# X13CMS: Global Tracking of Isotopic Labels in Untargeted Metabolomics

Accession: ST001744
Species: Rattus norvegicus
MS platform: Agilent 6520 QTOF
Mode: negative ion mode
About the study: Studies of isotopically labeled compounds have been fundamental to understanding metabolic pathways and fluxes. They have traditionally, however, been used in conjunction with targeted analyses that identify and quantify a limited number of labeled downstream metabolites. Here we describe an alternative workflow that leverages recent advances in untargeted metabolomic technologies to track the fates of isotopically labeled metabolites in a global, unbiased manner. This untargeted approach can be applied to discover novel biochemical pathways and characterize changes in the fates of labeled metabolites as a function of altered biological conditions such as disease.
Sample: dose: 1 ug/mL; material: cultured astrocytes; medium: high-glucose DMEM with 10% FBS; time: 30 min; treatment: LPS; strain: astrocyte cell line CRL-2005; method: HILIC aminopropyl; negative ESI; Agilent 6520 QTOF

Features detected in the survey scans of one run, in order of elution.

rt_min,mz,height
5.06,258.056,9.2e3
5.06,125.024,9.1e3
5.06,97.029,2.5e3
5.08,75.009,3.8e3
5.09,382.108,3.1e3
5.09,396.180,2.7e3
5.11,298.112,5.1e3
5.12,262.074,4.3e3
5.12,861.539,2.7e3
5.16,251.095,3.3e3
5.17,628.195,6.6e3
5.19,228.202,5.7e3
5.19,97.029,2.6e3
5.19,95.980,2.5e3
5.20,407.269,2.8e3
5.24,401.145,4.9e3
5.25,293.047,1.1e4
5.25,156.066,6.9e3
5.27,129.054,1.1e4
5.27,668.217,3.4e3
5.28,269.238,3.5e3
5.30,108.025,3.0e3
5.30,194.055,2.7e3
5.31,225.181,2.8e3
5.33,108.023,3.1e3
5.34,194.987,2.3e3
5.36,277.130,2.4e3
5.38,176.090,8.3e3
5.38,259.105,3.0e3
5.41,221.079,5.6e3
5.41,321.079,3.4e3
5.41,450.167,2.7e3
5.42,95.010,1.1e4
5.42,510.255,4.3e3
5.42,282.019,3.8e3
5.42,284.082,2.6e3
5.44,132.037,4.8e3
5.45,509.283,8.9e3
5.47,269.228,3.2e3
5.47,225.183,2.5e3
5.49,441.168,4.3e3
5.50,238.037,4.7e3
5.52,172.988,1.1e4
5.52,629.205,7.5e3
5.52,259.099,2.4e3
5.55,269.133,8.6e3
5.55,199.042,3.6e3
5.55,324.163,3.3e3
5.56,144.101,6.4e3
5.56,263.087,5.1e3
5.56,119.975,3.7e3
5.58,289.100,2.8e3
5.58,630.211,2.4e3
5.59,213.183,5.1e3
5.59,60.994,2.4e3
5.61,269.224,2.9e3
5.63,95.010,1.0e4
5.63,303.093,2.5e3
5.66,264.081,3.4e3
5.66,325.175,3.0e3
5.67,142.049,8.9e3
5.67,212.082,3.7e3
5.69,333.090,5.4e3
5.69,297.143,2.4e3
5.70,263.079,5.7e3
5.70,450.161,3.8e3
5.70,291.081,3.7e3
5.72,115.038,7.1e3
5.72,172.956,3.0e3
5.74,293.172,3.4e3
5.74,407.155,2.7e3
5.75,402.156,5.2e3
5.75,383.108,3.9e3
5.78,156.008,4.0e3
5.78,213.962,3.3e3
5.78,483.267,3.0e3
5.78,97.029,2.7e3
5.81,247.088,3.7e3
5.83,203.052,8.2e3
5.83,219.043,5.0e3
5.83,299.198,3.5e3
5.83,325.092,3.2e3
5.83,483.274,3.0e3
5.84,264.072,3.2e3
5.84,389.129,3.2e3
5.84,318.116,3.0e3
5.86,202.070,4.3e3
5.86,498.178,2.7e3
5.88,363.142,4.2e3
5.88,190.957,3.5e3
5.91,437.304,3.8e3
5.91,297.085,2.9e3
5.91,104.039,2.7e3
5.92,387.118,9.4e3
5.92,408.168,2.8e3
5.94,479.274,3.3e3
5.94,413.191,2.7e3
5.95,102.031,6.5e3
5.95,263.069,5.4e3
5.95,633.211,3.1e3
5.97,199.168,7.8e3
5.97,225.067,7.4e3
5.97,267.078,6.8e3
5.97,347.111,6.0e3
5.99,465.334,3.7e3
5.99,330.179,3.4e3
6.00,85.029,1.1e4
6.00,226.098,6.9e3
6.00,368.152,4.0e3
6.02,327.099,4.4e3
6.02,481.262,3.4e3
6.05,125.023,7.4e3
6.05,263.016,5.7e3
6.06,83.016,6.8e3
6.08,306.967,4.8e3
6.13,240.078,8.9e3
6.14,120.039,1.2e4
6.19,482.288,6.5e3
6.24,300.097,8.5e3
6.55,283.161,9.1e3
6.58,378.123,1.2e4
6.61,79.957,1.2e4
6.64,73.026,9.3e3
6.69,125.050,9.2e3
6.69,634.162,9.0e3
6.74,335.105,1.1e4
6.91,159.039,1.0e4
7.14,283.076,1.0e4
7.16,272.063,8.7e3
7.22,63.993,9.7e3
7.35,483.165,1.1e4
7.46,261.179,1.0e4
7.52,112.984,9.5e3
7.53,227.095,9.2e3
7.58,211.079,8.8e3
7.60,169.078,1.1e4
7.64,338.149,1.0e4
7.67,214.095,9.1e3
7.72,334.092,1.2e4
7.77,518.169,8.4e3
7.85,104.035,1.1e4
7.86,142.086,1.0e4
7.91,73.022,9.2e3
7.99,435.190,1.2e4
8.05,94.038,1.1e4
8.14,73.023,8.5e3
8.19,169.070,1.0e4
8.24,300.099,1.0e4
8.27,263.025,1.0e4
8.28,314.159,8.7e3
8.30,125.050,8.8e3
8.31,73.023,8.8e3
8.39,132.091,9.9e3
8.49,214.095,8.4e3
8.56,145.031,8.5e3
8.56,158.034,6.7e3
8.58,341.163,7.2e3
8.63,155.080,7.7e3
8.64,515.173,9.8e3
8.68,329.092,6.5e3
8.69,212.088,7.4e3
8.69,128.071,6.4e3
8.80,76.039,4.1e3
8.83,449.216,4.0e3
8.85,267.074,4.7e3
8.88,415.233,8.7e3
8.88,367.132,5.9e3
8.89,431.176,4.2e3
8.93,330.188,6.3e3
8.93,270.084,5.2e3
8.94,263.136,4.6e3
8.96,209.067,3.8e3
8.99,171.022,1.1e4
8.99,392.168,4.8e3
8.99,110.975,4.6e3
9.00,60.042,3.8e3
9.05,357.105,5.4e3
9.10,373.057,8.8e3
9.10,331.145,3.2e3
9.14,558.213,4.1e3
9.16,558.117,5.6e3
9.16,377.146,3.5e3
9.19,104.057,2.8e3
9.21,295.156,3.5e3
9.24,263.998,1.1e4
9.24,262.081,3.4e3
9.25,229.147,1.1e4
9.28,330.178,4.9e3
9.30,293.000,3.9e3
9.32,262.995,6.0e3
9.32,264.052,4.4e3
9.32,227.200,2.6e3
9.39,291.002,4.7e3
9.39,311.140,4.3e3
9.39,293.002,4.3e3
9.41,212.071,6.9e3
9.43,289.088,8.7e3
9.43,75.009,4.0e3
9.43,388.111,3.9e3
9.43,394.133,2.7e3
9.44,295.159,3.6e3
9.46,298.145,5.3e3
9.49,249.081,4.9e3
9.50,330.167,3.8e3
9.52,103.003,1.1e4
9.54,368.114,3.1e3
9.54,394.140,2.8e3
9.57,311.137,4.2e3
9.57,208.071,3.6e3
9.57,115.073,3.0e3
9.58,476.174,8.2e3
9.60,304.153,1.0e4
9.60,204.063,5.5e3
9.60,328.143,4.8e3
9.61,295.157,3.5e3
9.64,367.109,1.1e4
9.64,91.052,5.7e3
9.64,539.193,4.5e3
9.64,262.081,3.8e3
9.66,182.074,3.5e3
9.66,156.003,2.9e3
9.68,103.054,1.1e4
9.68,354.126,5.4e3
9.69,559.193,6.1e3
9.69,348.143,4.6e3
9.71,247.088,6.2e3
9.71,229.143,5.3e3
9.72,404.154,3.2e3
9.74,498.284,2.8e3
9.75,435.139,8.0e3
9.75,448.145,5.1e3
9.75,391.136,3.6e3
9.82,281.146,7.3e3
9.82,330.145,4.8e3
9.82,338.035,3.8e3
9.86,215.102,1.1e4
9.89,422.184,6.2e3
9.91,394.138,2.8e3
9.94,262.082,3.2e3
9.94,87.022,2.5e3
9.96,281.075,4.4e3
9.96,209.068,3.0e3
9.99,313.121,3.4e3
10.00,332.092,3.5e3
10.04,311.151,3.2e3
10.04,319.097,3.2e3
10.04,311.102,3.2e3
10.05,270.065,3.1e3
10.07,227.086,2.5e3
10.07,522.167,2.3e3
10.08,466.158,4.3e3
10.10,330.122,5.0e3
10.11,331.121,3.0e3
10.13,356.169,2.8e3
10.14,269.084,3.7e3
10.14,156.999,3.1e3
10.14,419.118,2.4e3
10.14,299.083,2.3e3
10.16,257.107,2.7e3
10.16,76.039,2.4e3
10.19,366.137,3.1e3
10.19,158.034,3.0e3
10.19,267.078,2.4e3
10.19,260.995,2.3e3
10.21,318.152,2.5e3
10.24,250.075,2.4e3
10.25,269.144,6.1e3
10.27,263.069,4.5e3
10.27,201.100,2.9e3
10.27,262.094,2.9e3
10.27,247.161,2.6e3
10.27,299.075,2.5e3
10.27,157.102,2.4e3
10.29,141.980,2.6e3
10.29,204.070,2.6e3
10.30,200.080,5.7e3
10.30,151.050,2.7e3
10.32,157.033,4.7e3
10.32,331.118,3.6e3
10.32,406.156,2.5e3
10.33,145.031,6.1e3
10.38,198.076,1.1e4
10.38,315.154,7.3e3
10.38,269.137,6.3e3
10.38,324.134,3.9e3
10.38,170.999,3.1e3
10.41,213.077,5.0e3
10.41,294.086,4.8e3
10.41,347.120,2.4e3
10.44,227.083,3.5e3
10.44,173.017,2.5e3
10.46,311.125,2.9e3
10.46,217.036,2.4e3
10.47,308.112,4.3e3
10.50,337.123,2.9e3
10.52,247.078,4.7e3
10.52,230.046,4.7e3
10.52,213.074,4.6e3
10.54,214.071,5.5e3
10.54,338.121,3.7e3
10.57,299.079,3.3e3
10.58,366.140,2.5e3
10.60,246.087,3.5e3
10.60,256.132,2.7e3
10.61,274.063,2.7e3
10.61,276.093,2.5e3
10.64,188.035,3.5e3
10.66,355.063,1.1e4
10.66,151.048,2.9e3
10.68,265.121,3.8e3
10.71,269.132,5.9e3
10.71,338.124,3.4e3
10.72,213.072,4.4e3
10.74,300.091,2.5e3
10.75,227.077,4.2e3
10.80,411.147,5.3e3
10.80,288.104,3.1e3
10.80,531.182,2.7e3
10.82,233.148,6.6e3
10.82,323.106,3.0e3
10.83,177.039,3.6e3
10.83,247.081,2.9e3
10.83,289.098,2.4e3
10.85,317.138,9.6e3
10.85,454.146,3.2e3
10.86,428.175,2.8e3
10.91,373.136,2.7e3
10.93,315.142,7.6e3
10.93,343.150,3.6e3
10.94,392.187,2.5e3
10.96,242.051,8.3e3
10.96,91.053,4.3e3
10.96,288.099,3.0e3
10.97,147.055,5.9e3
10.97,300.091,2.4e3
11.00,330.112,8.5e3
11.00,323.113,3.5e3
11.02,135.044,1.2e4
11.02,177.036,4.7e3
11.02,527.164,3.3e3
11.04,236.089,4.9e3
11.05,375.123,3.7e3
11.05,274.062,3.4e3
11.07,87.013,2.7e3
11.08,509.181,6.6e3
11.08,460.150,4.4e3
11.08,309.118,2.8e3
11.08,289.099,2.4e3
11.10,362.119,4.9e3
11.11,244.032,1.0e4
11.13,151.046,3.6e3
11.14,370.167,3.2e3
11.14,331.121,2.9e3
11.16,360.115,1.0e4
11.16,363.104,3.0e3
11.18,160.049,3.6e3
11.18,157.112,3.2e3
11.18,339.144,2.9e3
11.19,147.059,6.6e3
11.19,358.137,2.9e3
11.22,391.165,5.3e3
11.24,582.201,5.0e3
11.25,352.135,1.2e4
11.25,202.110,6.0e3
11.27,177.030,6.8e3
11.29,443.165,3.3e3
11.29,341.116,2.9e3
11.30,388.164,9.7e3
11.30,418.139,5.1e3
11.32,166.065,4.4e3
11.32,101.057,3.8e3
11.32,380.151,3.0e3
11.33,445.131,3.5e3
11.33,504.171,2.8e3
11.33,545.228,2.4e3
11.35,405.132,3.0e3
11.36,349.151,2.7e3
11.38,691.288,7.9e3
11.38,844.338,4.2e3
11.38,244.096,3.8e3
11.38,213.066,3.1e3
11.38,274.068,3.0e3
11.38,396.154,2.5e3
11.39,377.145,6.1e3
11.39,823.359,2.4e3
11.41,320.158,9.2e3
11.41,713.269,5.3e3
11.43,415.153,8.0e3
11.43,404.137,4.6e3
11.43,226.068,3.4e3
11.43,692.291,3.1e3
11.44,343.147,4.0e3
11.46,373.131,6.4e3
11.46,385.149,6.2e3
11.46,323.126,6.0e3
11.46,194.068,5.5e3
11.46,596.285,4.2e3
11.46,786.290,2.5e3
11.47,357.135,8.4e3
11.47,822.355,4.4e3
